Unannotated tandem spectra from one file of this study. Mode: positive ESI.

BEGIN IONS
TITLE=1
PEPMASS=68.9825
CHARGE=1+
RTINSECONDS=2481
40.4940 100
41.0126 95
41.0203 59
41.0378 23
65.9653 21
END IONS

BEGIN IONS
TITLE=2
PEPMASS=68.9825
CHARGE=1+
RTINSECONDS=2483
42.0342 100
END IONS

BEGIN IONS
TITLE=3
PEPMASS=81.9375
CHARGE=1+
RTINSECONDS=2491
40.9874 93
67.0417 100
67.0698 6
END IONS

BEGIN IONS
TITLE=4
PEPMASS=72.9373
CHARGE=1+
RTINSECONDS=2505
45.0339 11
55.9348 84
72.9375 100
END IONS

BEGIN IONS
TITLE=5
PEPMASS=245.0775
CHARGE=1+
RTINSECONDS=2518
85.9366 46
98.9385 47
122.0615 57
124.8750 59
154.8929 72
155.8977 56
159.1155 38
168.8703 41
170.8659 100
171.8542 41
184.0962 65
184.8605 56
201.1253 58
201.8827 73
END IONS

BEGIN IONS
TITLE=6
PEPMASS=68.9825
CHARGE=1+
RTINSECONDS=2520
41.0391 100
42.0336 33
55.9343 38
65.9631 50
END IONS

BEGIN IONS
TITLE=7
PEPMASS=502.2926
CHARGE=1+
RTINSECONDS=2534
64.9757 14
279.0607 11
326.9580 5
327.1967 6
339.2124 6
360.0587 7
415.0256 9
422.7158 16
456.7468 12
466.2720 23
467.2657 12
470.2278 6
484.2776 45
502.2944 100
END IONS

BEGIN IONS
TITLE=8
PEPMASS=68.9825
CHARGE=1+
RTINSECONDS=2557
42.0339 100
END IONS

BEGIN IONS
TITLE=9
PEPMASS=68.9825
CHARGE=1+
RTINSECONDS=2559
41.0376 29
42.0349 16
52.9409 100
52.9685 4
54.0343 35
55.9338 21
END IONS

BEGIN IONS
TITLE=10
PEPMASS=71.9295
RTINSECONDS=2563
40.0657 5
40.1385 5
41.0445 6
42.0344 58
44.0502 87
55.5759 6
55.9356 39
55.9572 36
56.0494 11
56.2026 6
56.9322 6
57.0572 100
71.9296 71
END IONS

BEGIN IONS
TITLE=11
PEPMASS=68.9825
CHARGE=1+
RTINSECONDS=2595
41.0382 100
42.0351 53
42.1119 14
END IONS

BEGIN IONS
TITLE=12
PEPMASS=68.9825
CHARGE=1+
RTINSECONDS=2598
42.0352 100
42.1163 4
END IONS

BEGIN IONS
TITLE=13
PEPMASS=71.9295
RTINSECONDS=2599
41.0389 21
42.0340 64
44.0495 92
55.9346 21
55.9577 91
56.0492 100
56.2547 11
57.0570 51
70.0639 23
71.9278 68
END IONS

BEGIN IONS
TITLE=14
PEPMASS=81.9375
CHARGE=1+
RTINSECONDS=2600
54.0390 55
55.9347 38
67.0414 100
67.0708 5
END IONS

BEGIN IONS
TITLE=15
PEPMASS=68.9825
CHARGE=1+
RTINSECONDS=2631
42.0333 100
42.0555 6
END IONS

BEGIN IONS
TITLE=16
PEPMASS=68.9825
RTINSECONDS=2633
42.0342 100
65.9625 19
68.9794 41
END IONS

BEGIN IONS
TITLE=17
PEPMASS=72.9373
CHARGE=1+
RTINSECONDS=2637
44.9981 4
45.0343 12
55.9348 89
72.9372 100
END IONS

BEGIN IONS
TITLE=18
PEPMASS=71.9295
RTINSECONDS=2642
44.0502 100
44.9907 10
53.0013 7
55.0539 18
55.9351 65
55.9560 24
56.0499 48
57.0574 15
71.9298 95
END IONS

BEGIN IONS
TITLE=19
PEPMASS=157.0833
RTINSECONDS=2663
46.0283 10
50.9539 30
51.9411 71
52.9479 100
55.0184 19
80.9779 10
83.9286 24
92.9651 10
94.9522 15
96.9361 47
100.9378 27
108.9474 15
115.0553 28
142.0772 19
END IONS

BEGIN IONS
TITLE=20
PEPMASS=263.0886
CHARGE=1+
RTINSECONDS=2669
95.0478 47
119.0845 17
151.1093 11
155.8955 22
157.8742 100
159.0660 24
165.0725 20
180.8626 21
201.8613 53
205.0615 25
217.0250 14
221.0637 33
230.9700 12
263.0879 19
END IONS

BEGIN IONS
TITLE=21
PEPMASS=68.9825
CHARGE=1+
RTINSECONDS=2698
41.0379 59
42.0347 100
43.0429 84
52.0173 31
68.9846 31
END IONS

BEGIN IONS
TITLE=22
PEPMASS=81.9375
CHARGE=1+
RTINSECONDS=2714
42.0420 54
67.0413 100
END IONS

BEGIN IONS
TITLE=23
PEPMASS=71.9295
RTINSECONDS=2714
42.0332 19
44.0499 100
53.9655 15
54.9358 8
55.0551 29
55.9333 33
55.9569 20
56.0487 11
57.0578 8
71.9320 44
END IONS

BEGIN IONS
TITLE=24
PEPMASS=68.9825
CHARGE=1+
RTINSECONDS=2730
41.0388 100
41.1673 10
42.0332 41
END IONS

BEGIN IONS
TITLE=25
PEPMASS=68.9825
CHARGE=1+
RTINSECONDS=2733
68.9537 45
69.0446 100
69.1094 9
69.1927 3
END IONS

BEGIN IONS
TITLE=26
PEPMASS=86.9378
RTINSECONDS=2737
40.9705 27
42.9660 24
43.0536 7
44.9894 9
46.9894 15
55.9331 22
56.9423 13
58.9596 7
69.9335 100
70.9404 15
71.9283 6
END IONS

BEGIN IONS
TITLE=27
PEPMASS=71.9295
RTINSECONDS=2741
42.0343 70
44.0500 100
53.9371 5
55.0559 7
55.9348 15
55.9573 51
57.0578 17
58.0643 21
70.0642 5
71.9306 19
END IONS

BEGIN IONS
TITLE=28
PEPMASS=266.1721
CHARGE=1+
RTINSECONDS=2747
132.0499 3
159.8750 11
185.8771 3
204.2028 1
246.1312 7
247.7970 15
247.8791 1
266.1717 100
END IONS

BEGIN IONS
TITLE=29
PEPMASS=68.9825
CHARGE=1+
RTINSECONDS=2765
41.0388 47
42.0341 100
52.9404 19
65.9643 18
END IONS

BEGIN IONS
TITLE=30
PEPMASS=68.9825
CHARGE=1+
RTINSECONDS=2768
41.0391 100
42.1795 77
57.1935 22
END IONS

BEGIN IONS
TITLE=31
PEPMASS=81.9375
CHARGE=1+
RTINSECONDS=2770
53.0385 100
53.0643 6
54.0420 38
55.0447 34
67.0407 41
END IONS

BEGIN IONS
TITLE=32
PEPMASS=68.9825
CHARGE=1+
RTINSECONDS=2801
40.0275 48
52.9400 20
54.0341 100
54.2466 26
END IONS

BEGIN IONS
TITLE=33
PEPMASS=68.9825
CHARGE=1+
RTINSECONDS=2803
41.0384 26
42.0344 100
END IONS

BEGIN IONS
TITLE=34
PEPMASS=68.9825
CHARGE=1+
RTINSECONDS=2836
41.0382 74
41.2250 10
42.0340 100
END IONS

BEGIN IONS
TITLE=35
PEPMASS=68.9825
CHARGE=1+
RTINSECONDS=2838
40.4948 82
41.0402 30
42.0349 100
42.0583 4
END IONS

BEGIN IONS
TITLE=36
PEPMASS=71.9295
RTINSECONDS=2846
43.9503 5
44.0495 100
55.0539 23
55.9338 9
55.9573 20
57.0594 46
70.0657 25
71.9284 64
END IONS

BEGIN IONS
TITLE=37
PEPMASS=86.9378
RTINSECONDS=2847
40.9692 17
41.0392 14
44.9922 18
53.9392 14
56.9423 13
56.9643 18
57.9318 11
58.9599 8
69.9333 100
69.9641 4
70.9425 37
86.9363 18
END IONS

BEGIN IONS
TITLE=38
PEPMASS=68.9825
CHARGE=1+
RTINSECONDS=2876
41.0395 24
42.0334 100
42.0584 5
END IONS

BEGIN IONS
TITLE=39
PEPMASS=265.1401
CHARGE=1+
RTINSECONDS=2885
83.0499 33
124.9870 30
125.0228 36
158.8727 30
173.1291 51
176.0195 66
187.0464 60
202.1207 100
203.1224 74
218.8254 71
219.1767 64
220.8994 98
234.8458 79
247.1193 67
END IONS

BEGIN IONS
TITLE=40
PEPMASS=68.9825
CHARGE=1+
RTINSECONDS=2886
41.0382 100
49.9871 12
54.0355 89
54.0602 6
END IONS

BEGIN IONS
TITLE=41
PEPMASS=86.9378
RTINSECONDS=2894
40.9687 4
44.0495 23
55.9344 12
56.9408 7
58.9345 7
58.9604 14
69.9325 10
70.9416 100
70.9654 6
END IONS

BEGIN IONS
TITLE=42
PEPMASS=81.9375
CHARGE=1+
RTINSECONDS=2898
53.0393 65
54.0338 43
55.0535 32
67.9520 100
END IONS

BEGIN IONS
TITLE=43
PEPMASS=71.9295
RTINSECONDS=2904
42.0344 67
44.0501 100
53.9391 7
55.0540 39
55.9576 9
56.0493 36
57.0566 35
71.9286 52
END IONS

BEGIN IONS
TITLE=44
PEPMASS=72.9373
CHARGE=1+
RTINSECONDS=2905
44.0500 4
44.9922 3
45.0344 11
55.9349 63
72.9375 100
END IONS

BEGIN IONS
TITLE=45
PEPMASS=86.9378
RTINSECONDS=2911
40.9688 6
42.0433 19
45.0346 30
55.9345 23
56.0499 56
56.9422 38
57.9310 10
67.0530 20
69.0280 25
69.9334 100
70.9419 90
86.9370 62
END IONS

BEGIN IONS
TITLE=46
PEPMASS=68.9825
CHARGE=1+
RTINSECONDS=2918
41.0392 100
43.0407 26
68.9794 32
END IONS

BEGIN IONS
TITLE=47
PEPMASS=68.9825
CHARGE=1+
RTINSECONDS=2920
41.0389 59
42.0337 100
END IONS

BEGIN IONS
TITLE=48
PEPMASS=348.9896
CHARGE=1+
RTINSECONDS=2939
81.0715 19
81.9490 46
98.9837 41
111.0784 25
139.0152 78
189.1265 40
195.0579 26
196.9713 18
215.0255 51
221.1877 17
272.9805 89
284.9446 25
305.0278 22
348.9919 100
END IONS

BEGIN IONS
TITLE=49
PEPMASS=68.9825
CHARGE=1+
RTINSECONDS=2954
41.0392 100
41.0646 5
42.0340 65
65.9639 13
END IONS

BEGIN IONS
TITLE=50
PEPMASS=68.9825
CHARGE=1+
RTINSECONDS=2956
41.0387 98
41.3531 33
42.0344 100
42.0554 4
42.4557 14
END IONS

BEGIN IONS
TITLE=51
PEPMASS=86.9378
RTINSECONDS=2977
44.0500 25
53.9389 69
53.9595 7
55.9345 23
56.9403 12
58.9597 7
69.9334 100
70.9417 93
END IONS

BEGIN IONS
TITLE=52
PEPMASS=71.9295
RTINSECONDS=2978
40.3238 27
42.0344 100
44.0501 32
55.0532 28
56.0455 80
57.0586 18
70.0650 20
71.9308 21
END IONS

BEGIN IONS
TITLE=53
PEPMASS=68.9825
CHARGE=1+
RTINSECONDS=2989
41.0390 75
53.0396 100
53.0616 5
END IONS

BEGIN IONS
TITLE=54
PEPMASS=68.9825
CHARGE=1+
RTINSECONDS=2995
41.0384 100
42.0339 92
52.9398 31
54.0338 49
55.9338 35
END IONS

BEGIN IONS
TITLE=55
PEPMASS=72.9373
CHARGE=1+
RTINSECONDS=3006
44.0504 4
45.0332 10
55.9345 76
72.9372 100
END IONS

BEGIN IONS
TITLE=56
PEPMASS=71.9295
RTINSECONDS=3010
40.0254 4
42.0341 67
44.0505 100
52.0186 17
55.0559 7
55.9340 48
55.9592 14
56.0488 13
57.0570 21
68.8963 8
71.9289 35
END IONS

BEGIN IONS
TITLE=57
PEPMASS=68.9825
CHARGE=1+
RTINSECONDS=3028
41.9887 100
42.1698 6
END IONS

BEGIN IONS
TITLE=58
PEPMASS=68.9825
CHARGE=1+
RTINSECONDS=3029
42.0344 100
54.0340 29
54.0490 5
END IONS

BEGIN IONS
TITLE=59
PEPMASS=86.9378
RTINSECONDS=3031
40.9692 16
41.0398 6
41.9580 33
42.9650 21
53.9395 23
55.0535 15
56.9427 6
57.9325 10
58.9605 10
69.9338 100
70.9428 51
END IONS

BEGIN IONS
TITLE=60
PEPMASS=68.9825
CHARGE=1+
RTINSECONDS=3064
40.4920 33
41.0392 58
41.1937 12
42.0340 100
END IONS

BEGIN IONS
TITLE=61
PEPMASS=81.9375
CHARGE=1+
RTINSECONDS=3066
53.0361 15
55.9332 21
65.0369 100
67.0404 55
END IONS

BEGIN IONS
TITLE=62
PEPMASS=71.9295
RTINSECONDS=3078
42.0350 20
44.0490 44
55.9345 100
55.9562 19
57.0563 25
70.0641 17
71.9284 60
END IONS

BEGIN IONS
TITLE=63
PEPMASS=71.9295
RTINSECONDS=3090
42.0341 13
44.0501 60
44.2968 5
55.0534 12
55.9342 100
55.9571 89
57.0576 58
71.9294 45
END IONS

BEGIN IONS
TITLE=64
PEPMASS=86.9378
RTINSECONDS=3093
42.9647 10
45.0331 14
53.9388 10
55.9340 11
57.9334 10
58.9595 6
69.9353 100
70.9426 17
END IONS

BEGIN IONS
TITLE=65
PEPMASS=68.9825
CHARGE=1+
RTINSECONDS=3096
41.0386 100
41.0642 4
42.0343 40
END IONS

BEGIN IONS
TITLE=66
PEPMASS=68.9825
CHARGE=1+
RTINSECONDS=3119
41.0396 100
41.2988 4
53.9403 38
END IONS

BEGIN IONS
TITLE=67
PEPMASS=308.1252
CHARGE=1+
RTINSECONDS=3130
52.9480 16
85.1030 29
113.9744 14
155.8768 24
159.9677 13
172.8579 20
179.0514 12
197.0750 11
199.8652 20
201.1221 13
201.8664 7
205.8581 8
231.8586 9
308.1271 100
END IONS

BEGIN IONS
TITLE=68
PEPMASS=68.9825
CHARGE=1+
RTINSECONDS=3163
41.0388 100
65.9644 63
67.0548 53
END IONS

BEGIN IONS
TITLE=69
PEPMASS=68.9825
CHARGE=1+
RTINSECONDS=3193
40.9691 65
40.9841 8
41.0223 100
41.0471 5
42.0340 41
43.0543 32
END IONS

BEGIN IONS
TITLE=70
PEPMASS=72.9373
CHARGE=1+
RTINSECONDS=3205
41.0388 7
44.0503 5
45.0343 12
55.9347 83
72.9373 100
END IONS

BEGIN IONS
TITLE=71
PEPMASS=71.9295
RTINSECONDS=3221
40.7023 8
41.8595 6
44.0499 100
55.0535 10
55.9348 16
55.9563 61
57.0572 13
71.9292 39
END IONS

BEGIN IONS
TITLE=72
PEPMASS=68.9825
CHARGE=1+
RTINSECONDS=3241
41.0383 100
42.0336 64
END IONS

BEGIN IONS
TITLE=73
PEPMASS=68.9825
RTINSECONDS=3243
41.0387 100
END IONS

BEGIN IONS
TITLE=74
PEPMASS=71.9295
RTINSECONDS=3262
42.0351 4
44.0503 83
53.9391 7
55.1882 5
55.9351 26
55.9568 29
56.0487 5
57.0568 44
71.9286 100
END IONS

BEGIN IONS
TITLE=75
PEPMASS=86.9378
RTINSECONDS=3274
41.0400 7
42.9652 16
43.0180 36
43.0554 54
55.9343 37
58.9951 27
59.9300 28
69.9333 72
70.9409 100
END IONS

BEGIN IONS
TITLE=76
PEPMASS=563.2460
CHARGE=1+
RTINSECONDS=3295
387.2130 100
388.2127 12
563.2468 15
END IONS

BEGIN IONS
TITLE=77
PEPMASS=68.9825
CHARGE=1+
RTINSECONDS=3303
41.0386 100
42.0312 19
53.9398 37
56.9624 6
END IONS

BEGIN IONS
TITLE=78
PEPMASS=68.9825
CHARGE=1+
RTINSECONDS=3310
41.0390 100
42.0341 91
END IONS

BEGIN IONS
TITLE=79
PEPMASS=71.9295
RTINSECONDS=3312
42.0338 100
42.4374 7
44.0494 42
55.0538 22
55.9345 52
55.9567 52
56.0494 47
57.0585 59
71.9291 91
END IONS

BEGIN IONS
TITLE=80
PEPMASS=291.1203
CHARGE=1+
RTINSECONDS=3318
157.0293 28
171.1155 11
172.0160 10
177.0522 11
184.8994 15
197.0569 10
198.8846 12
199.0791 26
201.0945 100
203.9351 11
243.2514 9
245.0827 49
247.1158 11
291.1205 68
END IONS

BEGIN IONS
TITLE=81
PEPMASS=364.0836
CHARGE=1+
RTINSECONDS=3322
179.0106 6
219.0452 16
223.0066 6
233.0229 12
233.0608 9
235.0753 10
237.0567 21
261.0549 11
274.0664 15
274.8006 5
277.0515 9
279.0666 86
281.0463 100
305.0439 8
END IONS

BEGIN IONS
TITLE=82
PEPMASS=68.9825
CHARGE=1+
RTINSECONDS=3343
41.0385 72
41.4336 34
42.0350 100
68.9794 41
END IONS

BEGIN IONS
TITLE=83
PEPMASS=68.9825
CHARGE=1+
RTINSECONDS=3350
41.0386 100
END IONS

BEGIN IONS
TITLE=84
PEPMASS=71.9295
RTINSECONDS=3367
40.3792 10
41.0386 13
42.0338 48
44.0139 13
44.0497 46
45.0527 6
55.0537 15
55.9346 25
55.9577 19
57.0571 16
71.9296 100
END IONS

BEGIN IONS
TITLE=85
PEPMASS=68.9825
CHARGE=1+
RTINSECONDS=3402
41.0385 100
42.0330 24
END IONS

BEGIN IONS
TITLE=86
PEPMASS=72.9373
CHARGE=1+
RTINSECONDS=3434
43.0185 6
45.0339 13
55.9348 90
72.9370 100
END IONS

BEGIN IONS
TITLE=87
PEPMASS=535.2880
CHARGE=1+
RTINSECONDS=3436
281.0500 10
359.2549 100
360.2574 15
508.0404 4
535.2858 42
END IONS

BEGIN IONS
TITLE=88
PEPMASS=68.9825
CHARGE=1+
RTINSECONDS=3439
42.0339 78
42.0420 100
55.9346 66
END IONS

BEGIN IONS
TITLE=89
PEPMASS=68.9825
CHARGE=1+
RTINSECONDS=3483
42.0344 100
42.0622 5
52.9401 23
53.0406 64
END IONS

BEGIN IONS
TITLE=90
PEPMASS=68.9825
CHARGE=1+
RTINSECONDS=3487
41.0393 100
41.0637 5
42.0352 51
END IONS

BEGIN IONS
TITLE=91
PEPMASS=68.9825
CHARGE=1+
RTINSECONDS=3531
41.0374 58
52.9407 100
65.9654 43
END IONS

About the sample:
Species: Homo sapiens
Mass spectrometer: 6545 Q-TOF LC/MS
Study: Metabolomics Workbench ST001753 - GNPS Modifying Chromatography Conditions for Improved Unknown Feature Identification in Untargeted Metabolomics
